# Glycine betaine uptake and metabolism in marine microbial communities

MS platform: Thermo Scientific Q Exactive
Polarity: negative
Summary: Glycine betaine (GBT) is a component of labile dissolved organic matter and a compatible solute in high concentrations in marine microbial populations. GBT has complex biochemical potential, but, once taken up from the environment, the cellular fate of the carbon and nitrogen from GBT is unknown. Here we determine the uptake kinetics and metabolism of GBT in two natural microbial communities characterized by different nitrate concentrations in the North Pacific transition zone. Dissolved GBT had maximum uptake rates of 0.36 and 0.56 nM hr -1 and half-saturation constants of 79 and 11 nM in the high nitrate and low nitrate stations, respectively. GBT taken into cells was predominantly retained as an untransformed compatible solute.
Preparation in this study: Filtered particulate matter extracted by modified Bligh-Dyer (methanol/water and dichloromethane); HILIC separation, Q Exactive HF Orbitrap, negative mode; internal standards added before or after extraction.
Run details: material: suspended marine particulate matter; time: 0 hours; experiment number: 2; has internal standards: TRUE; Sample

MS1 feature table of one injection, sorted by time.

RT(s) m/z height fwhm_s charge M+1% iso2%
609 214.9335 1.0e5 16 - - -
609 120.0556 4.2e5 5 - - -
609 92.0242 3.9e5 5 - - -
609 186.0780 3.4e5 3 - - -
609 133.0510 3.3e5 6 - - -
609 107.0240 2.1e5 8 - - -
609 414.1633 1.5e5 10 - - -
609 189.0775 1.2e5 12 - - -
609 162.9593 1.2e5 14 - - -
609 203.0924 1.2e5 11 - - -
609 134.9810 1.0e5 6 - - -
610 166.0536 5.6e5 61 - - -
611 123.9010 4.1e5 57 - - -
611 112.9845 1.1e5 6 - - -
612 222.9147 1.2e5 11 - - -
612 133.9841 9.5e4 8 - - -
616 130.0400 3.1e5 5 - - -
616 210.0592 1.3e5 9 - - -
617 198.0781 1.2e5 15 - - -
618 101.0345 1.1e5 6 - - -
619 122.9665 9.4e4 9 - - -
620 206.9521 1.2e5 11 - - -
620 173.0815 2.5e5 14 - - -
620 128.0343 1.1e5 18 - - -
621 122.0346 2.5e5 9 - - -
621 101.0233 1.9e5 10 - - -
621 99.0189 1.9e5 8 - - -
622 134.9810 1.5e5 7 - - -
622 256.2362 1.1e5 9 - - -
623 245.0434 2.6e5 8 - - -
623 89.0232 1.4e5 13 - - -
624 60.8697 7.3e5 14 - - -
625 115.0754 3.5e5 115 - - -
625 346.8721 1.8e5 24 - - -
626 72.0079 1.3e5 12 - - -
626 60.9734 1.3e5 5 - - -
627 124.0506 2.4e5 24 - - -
627 115.0390 1.9e5 55 - - -
628 100.0030 1.2e5 12 - - -
629 253.0931 4.9e5 8 - - -
629 60.9789 2.2e5 24 - - -
629 144.0558 1.1e5 16 - - -
630 145.0511 7.6e5 13 - - -
630 92.0243 5.3e5 4 - - -
630 148.0507 4.7e5 7 - - -
630 136.0507 4.0e5 10 - - -
630 61.0269 3.1e5 21 - - -
630 95.0240 3.1e5 15 - - -
630 111.0553 3.1e5 16 - - -
630 131.0353 2.9e5 21 - - -
630 110.0348 2.5e5 14 - - -
630 186.0780 2.4e5 17 - - -
630 175.0618 2.2e5 10 - - -
630 93.0082 1.8e5 17 - - -
630 96.0556 1.4e5 6 - - -
630 149.0459 1.3e5 10 - - -
630 214.9334 1.1e5 18 - - -
631 181.0713 1.6e5 10 - - -
631 189.0774 1.5e5 14 - - -
632 60.8697 3.9e5 4 - - -
632 198.0782 2.1e5 8 - - -
632 177.0775 1.6e5 16 - - -
632 202.0730 1.4e5 8 - - -
632 146.0715 1.3e5 23 - - -
633 228.0262 1.9e5 16 - - -
633 116.9334 1.3e5 13 - - -
634 61.0168 7.6e5 9 - - -
634 60.9566 3.2e5 23 - - -
634 88.0028 1.3e5 12 - - -
635 60.9667 6.6e5 19 - - -
636 117.0186 9.4e4 9 - - -
638 126.0021 1.3e5 13 - - -
639 74.0235 2.6e5 60 - - -
639 215.0740 1.9e5 53 - - -
640 79.9561 1.3e5 7 - - -
641 237.1244 1.7e5 73 - - -
642 61.0089 2.0e5 14 - - -
642 210.0591 1.9e5 77 - - -
643 65.0134 5.4e5 4 - - -
643 127.0253 1.4e5 7 - - -
643 125.8990 1.3e5 16 - - -
643 97.0397 1.1e5 7 - - -
644 96.9763 3.4e5 21 - - -
644 208.9344 2.0e5 14 - - -
644 348.8696 1.0e5 8 - - -
645 154.9466 7.4e5 12 - - -
645 60.9733 1.7e5 32 - - -
645 174.0768 1.1e5 9 - - -
645 164.0345 1.0e5 4 - - -
645 95.9790 5.6e5 15 - - -
645 173.9568 2.3e5 8 - - -
645 161.0452 1.2e5 10 - - -
646 194.9054 4.2e5 21 - - -
646 134.9596 2.1e5 33 - - -
647 122.0349 2.3e5 28 - - -
647 101.0233 1.6e5 26 - - -
647 130.0273 1.2e5 9 - - -
647 174.9539 1.2e5 9 - - -
648 110.0348 1.9e5 8 - - -
648 108.0192 1.4e5 8 - - -
